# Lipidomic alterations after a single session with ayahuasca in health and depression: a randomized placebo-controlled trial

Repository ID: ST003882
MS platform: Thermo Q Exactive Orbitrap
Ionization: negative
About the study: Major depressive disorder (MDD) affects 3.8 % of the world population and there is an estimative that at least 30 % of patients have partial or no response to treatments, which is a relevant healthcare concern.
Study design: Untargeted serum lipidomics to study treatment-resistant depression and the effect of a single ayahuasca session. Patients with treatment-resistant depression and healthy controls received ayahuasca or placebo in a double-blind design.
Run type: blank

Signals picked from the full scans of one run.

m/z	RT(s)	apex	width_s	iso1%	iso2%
282.9808	751	1.6e5	5	-	-
245.1394	752	3.1e5	95	-	-
194.9887	752	2.9e5	12	-	-
110.9758	752	2.5e5	71	-	-
383.3169	752	2.0e5	15	-	-
275.1139	752	1.9e5	12	-	-
229.0380	752	1.8e5	7	-	-
509.2525	752	1.7e5	7	-	-
150.0019	752	1.7e5	7	-	-
489.1910	752	2.0e5	9	-	-
443.0456	752	1.9e5	22	-	-
187.0612	752	1.9e5	24	-	-
253.1075	753	2.4e5	14	-	-
621.0011	753	2.3e5	12	-	-
523.0207	753	1.6e5	4	-	-
313.1750	754	3.4e5	81	-	-
129.0306	754	1.8e5	19	-	-
422.2052	754	1.6e5	9	-	-
397.1621	755	2.7e5	49	-	-
211.0976	755	2.3e5	35	-	-
282.2521	755	2.2e5	12	-	-
131.0713	755	2.2e5	20	-	-
101.0608	755	2.1e5	39	-	-
413.2907	755	1.9e5	8	-	-
387.2753	755	1.6e5	6	-	-
214.1086	755	2.8e5	32	-	-
425.1950	755	2.2e5	9	-	-
438.1985	755	1.8e5	11	-	-
149.0608	755	1.8e5	10	-	-
227.0537	756	3.1e5	64	-	-
287.9944	756	2.7e5	5	-	-
197.0820	756	2.6e5	82	-	-
373.1504	756	2.1e5	6	-	-
198.1136	757	3.0e5	112	-	-
206.1552	757	2.0e5	4	-	-
395.1659	757	1.8e5	8	-	-
180.0667	757	1.6e5	4	-	-
258.9842	757	1.5e5	6	-	-
217.0139	758	2.9e5	28	-	-
391.1978	758	2.7e5	19	-	-
360.0169	758	2.5e5	62	-	-
447.2235	758	2.1e5	23	-	-
501.3067	758	1.9e5	9	-	-
295.1316	758	1.7e5	4	-	-
328.1685	758	1.5e5	6	-	-
355.1529	758	2.4e5	57	-	-
471.2595	758	1.6e5	6	-	-
537.4885	758	1.6e5	4	-	-
383.2804	759	3.1e5	98	-	-
253.1075	759	2.3e5	14	-	-
125.0608	759	2.1e5	11	-	-
128.0354	759	1.7e5	7	-	-
259.0824	759	1.6e5	6	-	-
172.1061	759	1.5e5	9	-	-
395.1840	760	2.2e5	18	-	-
144.1111	760	1.8e5	4	-	-
214.1893	760	1.8e5	4	-	-
362.9817	760	1.7e5	10	-	-
547.3117	760	1.8e5	11	-	-
280.0402	760	1.7e5	8	-	-
299.2229	761	2.2e5	40	-	-
325.1060	761	2.0e5	17	-	-
186.0312	761	2.0e5	20	-	-
135.0452	761	2.0e5	20	-	-
409.4050	761	1.6e5	11	-	-
343.1400	762	2.6e5	43	-	-
467.3121	762	2.5e5	9	-	-
439.2102	762	2.0e5	6	-	-
241.0717	762	1.9e5	7	-	-
279.1638	762	1.9e5	7	-	-
341.2064	762	1.9e5	22	-	-
561.3268	763	3.0e5	17	-	-
392.1564	763	3.0e5	51	-	-
133.9918	763	2.9e5	66	-	-
424.3881	763	1.9e5	6	-	-
313.2749	763	1.9e5	12	-	-
204.0265	763	1.9e5	9	-	-
331.2129	763	1.8e5	3	-	-
452.2141	763	1.7e5	17	-	-
455.2056	763	1.6e5	5	-	-
670.5738	763	3.1e5	21	-	-
492.2452	763	2.7e5	12	-	-
418.2157	763	2.7e5	7	-	-
422.2048	763	2.5e5	6	-	-
403.2702	763	2.5e5	19	-	-
536.2709	763	2.4e5	23	-	-
231.1237	763	2.3e5	52	-	-
487.2546	763	2.3e5	4	-	-
423.4207	763	2.2e5	12	-	-
311.1500	763	2.1e5	8	-	-
531.2817	763	1.8e5	9	-	-
126.0925	763	1.6e5	23	-	-
341.2229	763	1.6e5	9	-	-
297.1110	763	1.4e5	6	-	-
321.1112	764	2.9e5	48	-	-
327.2179	764	1.9e5	6	-	-
391.2339	764	1.6e5	5	-	-
424.1796	765	2.2e5	7	-	-
401.2543	765	1.8e5	6	-	-
395.1661	765	1.7e5	6	-	-
473.2809	766	3.1e5	26	-	-
267.1238	766	2.0e5	28	-	-
201.1497	766	1.8e5	7	-	-
434.2038	766	1.7e5	5	-	-
396.1461	766	3.5e5	44	-	-
425.2760	766	2.2e5	27	-	-
247.1187	766	2.1e5	17	-	-
453.2265	766	1.9e5	9	-	-
422.3023	766	1.9e5	4	-	-
145.0870	766	1.8e5	33	-	-
281.0367	766	1.6e5	7	-	-
111.0452	766	1.4e5	7	-	-
379.1977	767	1.9e5	14	-	-
144.1111	767	1.8e5	4	-	-
523.2558	767	1.8e5	5	-	-
320.1098	768	2.1e5	8	-	-
340.2941	768	2.0e5	9	-	-
317.1243	768	2.0e5	42	-	-
341.3062	768	1.7e5	6	-	-
498.1703	768	1.7e5	5	-	-
313.2022	768	1.5e5	10	-	-
411.1620	768	1.4e5	12	-	-
343.0370	768	2.5e5	41	-	-
282.2522	768	1.7e5	6	-	-
261.1709	769	1.7e5	6	-	-
397.2448	769	1.5e5	9	-	-
450.1982	770	3.2e5	96	-	-
401.1813	770	2.3e5	34	-	-
381.2048	770	1.9e5	22	-	-
375.2389	771	1.9e5	26	-	-
156.9908	771	1.9e5	8	-	-
214.1086	771	1.8e5	9	-	-
328.1684	771	1.8e5	11	-	-
339.1215	771	1.6e5	6	-	-
337.1062	771	1.6e5	6	-	-
437.1950	771	2.5e5	53	-	-
361.0124	771	2.0e5	11	-	-
227.0538	771	1.8e5	6	-	-
459.9703	771	1.5e5	12	-	-
436.1824	772	2.9e5	40	-	-
355.1117	772	1.8e5	12	-	-
425.1950	772	1.7e5	20	-	-
367.1345	772	1.6e5	7	-	-
108.9965	773	3.0e5	65	-	-
165.0669	773	1.5e5	13	-	-
411.1791	773	3.2e5	58	-	-
295.0954	773	3.0e5	76	-	-
325.1422	773	2.9e5	50	-	-
241.0717	773	2.9e5	20	-	-
337.1423	773	2.8e5	56	-	-
287.9943	773	2.4e5	22	-	-
166.0874	773	1.8e5	10	-	-
425.1585	773	1.8e5	4	-	-
382.1305	773	1.6e5	7	-	-
395.1659	773	1.5e5	9	-	-
451.2108	774	3.9e5	43	-	-
307.0956	774	3.4e5	87	-	-
381.1686	774	3.3e5	63	-	-
309.1112	774	3.1e5	101	-	-
377.1733	774	2.0e5	6	-	-
420.1875	774	1.9e5	12	-	-
443.2284	774	1.6e5	7	-	-
433.2439	774	1.5e5	6	-	-
279.1006	775	2.6e5	43	-	-
357.1322	775	1.6e5	14	-	-
330.1647	775	1.4e5	7	-	-
410.1624	776	3.6e5	50	-	-
171.0663	776	3.2e5	125	-	-
293.0801	776	2.7e5	53	-	-
339.1579	776	2.5e5	34	-	-
397.1997	776	2.1e5	27	-	-
182.9500	776	2.0e5	33	-	-
427.1744	776	1.4e5	5	-	-
423.1792	776	3.4e5	107	-	-
260.9463	776	3.0e5	17	-	-
453.2264	776	2.0e5	18	-	-
373.2233	776	1.9e5	14	-	-
177.9818	776	1.6e5	4	-	-
369.1684	776	1.5e5	13	-	-
399.1793	776	1.4e5	7	-	-
341.1371	777	3.9e5	48	-	-
353.1734	777	2.5e5	62	-	-
351.1578	777	2.3e5	34	-	-
200.9047	777	2.2e5	15	-	-
381.1322	777	2.0e5	22	-	-
334.9705	777	1.8e5	13	-	-
335.2358	777	1.8e5	20	-	-
369.2647	777	1.6e5	7	-	-
495.2377	777	1.4e5	7	-	-
206.9746	778	3.6e5	18	-	-
183.9309	778	2.5e5	12	-	-
253.0849	778	2.2e5	20	-	-
439.2106	778	1.9e5	11	-	-
215.0098	778	1.5e5	8	-	-
229.0716	778	1.5e5	3	-	-
332.9205	778	1.4e5	7	-	-
137.0273	779	3.9e5	11	-	-
383.1434	779	3.6e5	90	-	-
211.9532	779	2.5e5	10	-	-
469.2211	779	1.8e5	24	-	-
449.1952	779	1.7e5	14	-	-
110.9758	779	1.6e5	6	-	-
261.0982	779	1.4e5	7	-	-
243.1966	779	1.3e5	4	-	-
256.2001	779	1.7e5	8	-	-
395.1838	780	2.5e5	23	-	-
155.9111	780	2.4e5	10	-	-
337.1062	780	1.9e5	12	-	-
179.9556	780	1.9e5	22	-	-
295.1315	780	1.8e5	17	-	-
492.2450	780	1.7e5	4	-	-
131.0714	781	2.8e5	7	-	-
230.9148	781	2.4e5	9	-	-
424.1797	781	2.1e5	19	-	-
199.0612	781	2.0e5	7	-	-
363.1218	781	1.6e5	22	-	-
154.9337	781	1.3e5	6	-	-
339.1216	782	1.8e5	11	-	-
144.8696	782	2.6e5	15	-	-
206.9945	782	2.3e5	7	-	-
175.0012	782	1.9e5	9	-	-
425.1587	782	1.6e5	6	-	-
479.2429	782	1.3e5	7	-	-
328.1683	782	1.2e5	6	-	-
127.0401	783	2.5e5	17	-	-
157.9081	783	2.0e5	9	-	-
455.2056	783	1.9e5	5	-	-
285.0980	783	1.6e5	6	-	-
433.2442	783	1.5e5	6	-	-
457.2806	783	1.3e5	10	-	-
351.1216	784	3.6e5	69	-	-
335.1267	784	3.4e5	60	-	-
427.1741	784	2.2e5	8	-	-
525.2474	784	2.1e5	9	-	-
377.1736	784	2.0e5	6	-	-
146.8667	784	3.2e5	13	-	-
369.1278	784	3.2e5	59	-	-
255.0877	784	2.6e5	35	-	-
561.2876	784	1.9e5	5	-	-
409.1636	785	3.9e5	78	-	-
511.3304	785	2.7e5	34	-	-
126.9050	785	2.0e5	30	-	-
357.2284	785	1.9e5	4	-	-
286.9690	785	1.7e5	17	-	-
409.1998	785	1.7e5	14	-	-
125.0972	785	1.6e5	7	-	-
283.1186	785	1.6e5	6	-	-
323.0212	786	3.1e5	15	-	-
425.3275	786	1.8e5	6	-	-
489.2477	787	3.6e5	19	-	-
323.1266	787	3.1e5	42	-	-
435.2146	787	2.8e5	8	-	-
259.0824	787	2.4e5	27	-	-
279.2330	787	2.2e5	5	-	-
509.2522	787	2.2e5	17	-	-
125.0608	787	2.2e5	26	-	-
367.2617	787	2.1e5	7	-	-
325.1060	787	1.9e5	19	-	-
313.1746	787	1.7e5	4	-	-
412.9803	787	2.4e5	13	-	-
291.1452	787	2.1e5	8	-	-
385.1872	787	1.8e5	8	-	-
101.0608	787	1.7e5	7	-	-
130.9922	788	3.8e5	9	-	-
100.9336	788	2.9e5	53	-	-
491.2457	788	2.3e5	10	-	-
357.1557	788	2.2e5	4	-	-
670.5737	788	1.7e5	12	-	-
415.1744	788	1.3e5	7	-	-
297.1344	789	1.6e5	4	-	-
593.2771	789	2.4e5	19	-	-
135.0451	789	2.3e5	18	-	-
516.3013	789	2.3e5	4	-	-
489.1905	789	1.9e5	6	-	-
198.9756	790	3.9e5	20	-	-
401.1815	790	2.4e5	11	-	-
517.3010	790	2.2e5	20	-	-
150.0019	790	2.1e5	11	-	-
275.1139	790	2.0e5	17	-	-
281.0366	790	1.4e5	7	-	-
214.1532	791	1.9e5	4	-	-
364.9788	792	2.9e5	11	-	-
187.0612	792	2.9e5	35	-	-
547.3118	792	2.9e5	9	-	-
203.0926	792	2.5e5	33	-	-
264.1605	792	2.0e5	10	-	-
479.3227	792	1.8e5	11	-	-
323.2208	792	1.5e5	9	-	-
149.0607	792	1.5e5	7	-	-
338.9372	792	3.2e5	14	-	-
125.0431	792	3.0e5	19	-	-
225.0379	792	2.5e5	10	-	-
199.0612	792	1.9e5	6	-	-
199.0529	792	1.7e5	5	-	-
319.1762	792	1.5e5	6	-	-
423.2603	792	1.4e5	6	-	-
243.0874	793	3.7e5	95	-	-
231.1237	793	2.4e5	31	-	-
159.9756	793	2.3e5	40	-	-
141.0244	793	2.2e5	21	-	-
461.2393	793	2.0e5	9	-	-
141.0532	793	2.0e5	9	-	-
365.9560	794	3.6e5	9	-	-
213.0769	794	3.5e5	43	-	-
354.0136	794	3.2e5	22	-	-
277.9362	794	2.8e5	24	-	-
334.9174	794	2.8e5	22	-	-
282.9758	794	2.5e5	11	-	-
615.3235	794	3.4e5	18	-	-
250.9171	794	2.7e5	16	-	-
169.0169	794	2.5e5	17	-	-
937.8964	794	2.0e5	10	-	-
431.0297	794	2.0e5	11	-	-
206.9945	794	2.0e5	10	-	-
522.9686	794	1.9e5	8	-	-
602.9738	795	3.6e5	12	-	-
441.9424	795	3.4e5	14	-	-
547.9899	795	3.4e5	11	-	-
117.0558	795	3.1e5	35	-	-
225.9945	795	3.0e5	16	-	-
140.9721	795	2.8e5	28	-	-
709.0213	795	2.7e5	9	-	-
255.0487	795	2.5e5	9	-	-
473.2391	795	1.8e5	6	-	-
523.9452	795	1.8e5	10	-	-
483.0011	796	3.4e5	12	-	-
307.9977	796	2.7e5	11	-	-
127.0400	796	2.2e5	11	-	-
207.0662	796	2.0e5	11	-	-
539.3449	797	3.7e5	22	-	-
520.2809	797	3.1e5	25	-	-
241.0698	797	3.0e5	11	-	-
319.0337	797	2.7e5	17	-	-
496.9268	797	2.6e5	12	-	-
684.5977	797	2.6e5	8	-	-
425.0534	797	2.4e5	16	-	-
591.3181	797	2.1e5	4	-	-
258.0233	797	1.9e5	4	-	-
376.1958	797	1.6e5	5	-	-
443.0454	797	3.0e5	15	-	-
203.0093	797	2.9e5	13	-	-
415.1974	797	2.7e5	9	-	-
241.0567	797	2.5e5	5	-	-
313.1295	797	2.1e5	15	-	-
220.9809	797	2.0e5	11	-	-
417.2497	797	1.9e5	4	-	-
247.1186	797	1.9e5	17	-	-
455.0135	797	1.8e5	7	-	-
318.9953	798	3.8e5	14	-	-
242.0282	798	2.3e5	9	-	-
197.0820	798	2.3e5	8	-	-
419.2283	798	2.0e5	11	-	-
122.0611	798	1.7e5	12	-	-
336.9662	799	2.9e5	22	-	-
303.0398	799	2.9e5	16	-	-
314.9278	799	2.8e5	10	-	-
146.0539	799	2.6e5	22	-	-
551.0320	799	2.4e5	14	-	-
440.9490	799	2.4e5	5	-	-
348.9658	799	2.3e5	6	-	-
358.9462	799	2.2e5	8	-	-
376.9538	799	2.1e5	10	-	-
416.9204	799	2.1e5	14	-	-
274.9716	799	3.6e5	7	-	-
208.9347	799	3.6e5	20	-	-
250.9815	799	3.0e5	16	-	-
297.0079	799	2.9e5	5	-	-
418.9690	799	2.6e5	16	-	-
257.0519	799	2.3e5	14	-	-
315.0396	799	2.2e5	6	-	-
458.9569	799	1.5e5	6	-	-
546.0187	800	3.7e5	18	-	-
424.9523	800	3.0e5	11	-	-
194.9887	800	2.7e5	10	-	-
129.9757	800	2.7e5	14	-	-
516.9346	800	2.7e5	12	-	-
125.0607	800	2.4e5	4	-	-
449.0977	800	2.3e5	19	-	-
506.9550	800	2.1e5	9	-	-
439.9712	800	1.6e5	10	-	-
255.0876	800	1.5e5	6	-	-
613.0021	801	3.5e5	12	-	-
216.9199	801	3.0e5	3	-	-
141.0625	801	2.5e5	12	-	-
437.0272	801	2.5e5	5	-	-
369.9678	801	2.1e5	6	-	-
209.0043	802	3.9e5	13	-	-
342.9490	802	3.5e5	12	-	-
396.9307	802	2.7e5	13	-	-
101.0608	802	2.2e5	12	-	-
173.9573	802	1.8e5	12	-	-
389.2182	802	1.8e5	6	-	-
385.0020	802	3.5e5	23	-	-
169.0507	802	2.7e5	86	-	-
189.0073	802	2.4e5	14	-	-
678.9588	802	2.3e5	17	-	-
500.9389	802	2.2e5	4	-	-
131.0713	802	2.1e5	7	-	-
519.0313	803	3.9e5	18	-	-
188.9718	803	3.1e5	7	-	-
